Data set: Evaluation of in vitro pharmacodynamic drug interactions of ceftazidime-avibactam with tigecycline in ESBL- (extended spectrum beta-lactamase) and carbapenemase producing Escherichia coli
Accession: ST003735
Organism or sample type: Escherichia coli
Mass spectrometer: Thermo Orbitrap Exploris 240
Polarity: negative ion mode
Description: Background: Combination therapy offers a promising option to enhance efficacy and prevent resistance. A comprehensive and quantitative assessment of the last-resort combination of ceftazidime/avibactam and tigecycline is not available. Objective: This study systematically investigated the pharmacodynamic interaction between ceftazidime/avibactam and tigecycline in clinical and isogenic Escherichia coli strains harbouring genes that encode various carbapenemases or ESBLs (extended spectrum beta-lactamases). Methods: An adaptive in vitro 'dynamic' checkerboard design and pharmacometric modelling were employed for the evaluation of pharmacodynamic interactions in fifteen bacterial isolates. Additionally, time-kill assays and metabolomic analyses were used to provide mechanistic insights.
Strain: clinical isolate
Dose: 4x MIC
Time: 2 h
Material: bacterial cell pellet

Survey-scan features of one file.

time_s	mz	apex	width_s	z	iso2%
487	128.9597	1.0e5	8	-	-
487	732.8354	8.6e4	5	-	-
487	728.8785	8.1e4	6	-	-
488	238.9941	2.8e5	13	-	-
488	630.9016	1.6e5	8	1	42
488	314.9802	1.5e5	15	-	-
488	412.9576	1.3e5	13	-	-
488	435.9519	8.3e4	9	-	-
488	61.0181	2.1e6	9	1	-
488	156.9961	4.3e5	5	-	-
490	235.9738	2.4e5	48	-	-
490	420.9330	1.0e5	11	-	-
490	322.9556	8.5e4	11	-	-
492	61.9884	1.1e6	3	-	-
492	179.0383	1.6e5	8	1	-
492	212.1154	1.4e5	4	-	-
492	85.0296	9.1e4	11	-	-
493	61.0181	2.0e6	4	-	-
493	221.0308	5.0e5	7	1	6
493	352.2135	1.5e5	10	1	-
493	158.9957	1.5e5	4	-	-
493	221.1548	7.6e4	13	-	-
493	127.0014	3.7e5	11	-	-
494	61.0182	1.9e6	4	-	-
494	61.9884	1.3e6	3	-	-
494	142.9754	1.2e6	4	-	-
495	137.1046	2.7e5	4	-	-
495	179.0383	1.2e5	6	-	-
497	201.0257	1.5e6	44	1	-
498	61.9884	2.0e6	2	-	-
498	105.9895	9.8e4	34	-	-
498	61.0181	1.9e6	8	-	-
498	132.8680	3.1e5	5	-	-
498	162.9400	2.9e5	4	-	-
499	203.0232	2.0e5	50	1	-
499	202.0291	1.0e5	41	-	-
499	196.9945	9.5e4	15	-	-
499	134.0474	9.4e4	51	-	-
500	83.0251	8.0e5	15	1	-
500	143.9916	1.3e5	12	-	-
500	94.9655	7.8e4	15	-	-
502	234.9759	1.6e5	48	-	-
502	136.8634	1.1e5	7	-	-
502	61.0181	1.8e6	2	-	-
502	127.0014	3.0e5	3	-	-
502	121.0296	8.3e4	51	-	-
503	61.0181	1.9e6	2	-	-
503	217.0032	1.1e6	41	1	-
503	89.0245	9.3e5	6	-	-
503	162.9401	5.7e5	5	-	-
503	112.9857	2.3e5	18	-	-
503	180.9237	1.3e5	19	-	-
503	85.9997	1.0e5	34	-	-
504	136.8633	1.1e5	3	-	-
504	174.0021	8.5e4	8	-	-
504	61.0182	1.8e6	3	-	-
505	146.9661	1.5e6	5	-	-
505	132.8680	4.5e5	8	-	-
505	134.8651	2.4e5	30	-	-
506	61.0181	1.9e6	7	-	-
506	127.0014	2.8e5	7	-	-
507	73.0296	2.9e5	12	-	-
507	241.0598	7.9e4	5	-	-
509	146.9661	1.7e6	5	-	-
509	132.8680	4.6e5	14	-	-
510	83.0251	4.9e5	14	-	-
511	61.0182	1.8e6	3	-	-
511	137.1047	2.6e5	14	-	-
512	250.9817	9.3e4	20	-	-
512	215.0330	9.0e4	27	-	-
512	146.9661	1.7e6	9	-	-
512	73.0296	2.9e5	8	-	-
515	179.0383	8.2e4	9	-	-
515	125.9005	7.6e4	34	-	-
515	215.0675	1.0e5	4	1	-
516	123.9022	1.8e5	26	-	-
517	73.0296	3.0e5	7	-	-
518	168.8364	5.2e5	4	-	-
519	89.0245	7.5e5	6	-	-
519	136.8634	1.2e5	9	-	-
519	179.0383	9.2e4	4	-	-
519	134.8662	2.1e5	28	-	-
520	134.8948	1.9e5	5	-	-
520	176.8263	8.0e4	5	-	-
522	61.0181	1.9e6	5	-	-
522	132.8680	4.8e5	3	-	-
522	73.0296	3.1e5	2	-	-
522	174.8292	2.6e5	9	-	-
522	136.8634	1.1e5	7	-	-
523	170.8334	1.3e6	8	1	50
523	168.8364	8.2e5	5	-	-
523	137.1047	2.3e5	9	-	-
523	123.9022	1.9e5	7	-	-
523	174.8273	1.0e5	9	1	88
524	134.8948	3.7e5	4	-	-
524	155.0019	2.6e5	38	-	-
524	136.8919	1.1e5	6	-	-
524	116.9287	1.0e5	11	-	-
524	146.9661	1.6e6	6	-	-
524	208.9348	1.4e5	16	-	-
524	194.9060	9.7e4	7	-	-
525	132.8680	4.0e5	3	-	-
525	119.9471	2.7e5	22	-	-
525	121.9442	8.1e4	11	-	-
525	236.9530	8.0e4	11	-	-
526	83.0251	5.2e5	6	-	-
527	221.0308	1.3e6	2	-	-
527	159.0776	9.7e5	3	-	-
527	116.9726	6.7e5	2	-	-
527	244.0552	2.4e5	2	-	-
527	141.0385	1.7e5	2	-	-
527	352.2134	1.4e5	2	-	-
527	265.0750	1.2e6	4	-	-
527	299.0063	1.7e5	2	-	-
528	143.9915	1.0e6	5	-	-
528	403.0006	8.7e5	4	-	-
528	567.0061	7.8e5	3	-	-
528	61.2260	6.3e5	12	-	-
528	241.0806	5.7e5	3	-	-
528	320.9970	5.5e5	3	-	-
528	196.9944	3.8e5	3	-	-
528	381.0097	1.6e5	2	-	-
528	323.0838	1.2e5	2	-	-
529	731.0120	4.3e5	3	-	-
529	390.0011	3.5e5	6	-	-
529	362.9822	1.9e6	9	-	-
529	374.0144	1.2e6	12	1	-
529	280.9787	1.2e6	6	-	-
529	447.0350	6.0e5	19	-	-
529	865.0276	5.7e5	12	-	-
529	358.9953	5.1e5	11	-	-
529	690.9931	4.4e5	14	-	-
529	283.0286	4.2e5	42	-	-
529	867.0203	2.8e5	4	-	-
529	656.9962	2.2e5	4	-	-
530	444.9850	1.4e6	10	1	41
530	526.9880	1.3e6	8	1	-
530	118.9696	9.3e5	6	-	-
530	831.0345	8.7e5	7	-	-
530	608.9906	7.7e5	5	-	-
530	223.0126	4.5e5	6	-	-
530	784.0279	4.5e5	3	-	-
530	76.2564	4.4e5	7	-	-
530	96.7574	4.0e5	3	-	-
530	605.0036	3.9e5	4	-	-
530	523.0009	3.6e5	7	-	-
530	539.0210	3.3e5	12	-	-
530	718.0455	3.1e5	12	-	-
530	143.0234	2.5e5	4	-	-
530	82.0030	2.1e5	16	-	-
530	70.3380	1.5e6	11	-	-
530	305.0323	7.5e5	12	-	-
530	364.9792	6.1e5	7	-	-
530	305.0978	4.1e5	3	-	-
530	198.9756	4.0e5	5	-	-
530	117.2585	3.3e5	11	-	-
530	222.9746	2.3e5	7	-	-
531	140.9938	1.6e6	8	-	-
531	305.0347	1.4e6	14	-	-
531	304.9496	5.6e5	9	-	-
531	282.9757	4.9e5	9	-	-
531	772.9964	3.4e5	6	-	-
532	141.0121	1.5e6	4	-	-
532	79.4495	6.3e5	7	-	-
532	128.0048	5.4e5	16	-	-
532	223.0271	4.6e5	10	-	-
532	790.5339	4.0e5	5	-	-
532	440.9983	3.3e5	12	-	-
532	155.0327	2.5e5	6	-	-
532	137.7591	1.8e5	4	-	-
532	879.5454	1.1e6	9	2	-
532	538.0200	1.1e6	13	-	-
532	387.0136	1.0e6	11	-	-
532	469.0122	1.0e6	10	-	-
532	872.0358	5.1e5	10	-	-
532	96.7575	4.5e5	2	-	-
532	276.9918	3.5e5	6	-	-
532	457.0184	3.5e5	9	-	-
532	768.0194	3.0e5	13	-	-
532	469.0634	2.3e5	10	-	-
532	70.4494	2.0e5	6	-	-
533	839.0448	6.9e5	8	-	-
533	365.0320	4.9e5	13	-	-
534	756.0390	1.3e6	10	2	-
534	469.0074	8.9e5	13	-	-
534	387.1276	4.8e5	6	-	-
534	387.0101	1.6e6	14	-	-
534	387.1315	5.8e5	13	-	-
534	831.5362	3.5e5	13	-	-
534	468.8930	2.9e5	11	-	-
534	117.2574	2.3e5	9	-	-
534	137.7593	2.1e5	7	-	-
535	797.5427	1.1e6	12	-	-
535	387.0054	5.9e5	11	-	-
535	96.7575	4.2e5	2	-	-
535	158.9392	3.1e5	17	-	-
535	281.2488	2.2e5	5	-	-
535	783.0250	9.9e5	14	-	-
535	292.0108	7.3e5	16	-	-
535	387.0477	5.5e5	13	-	-
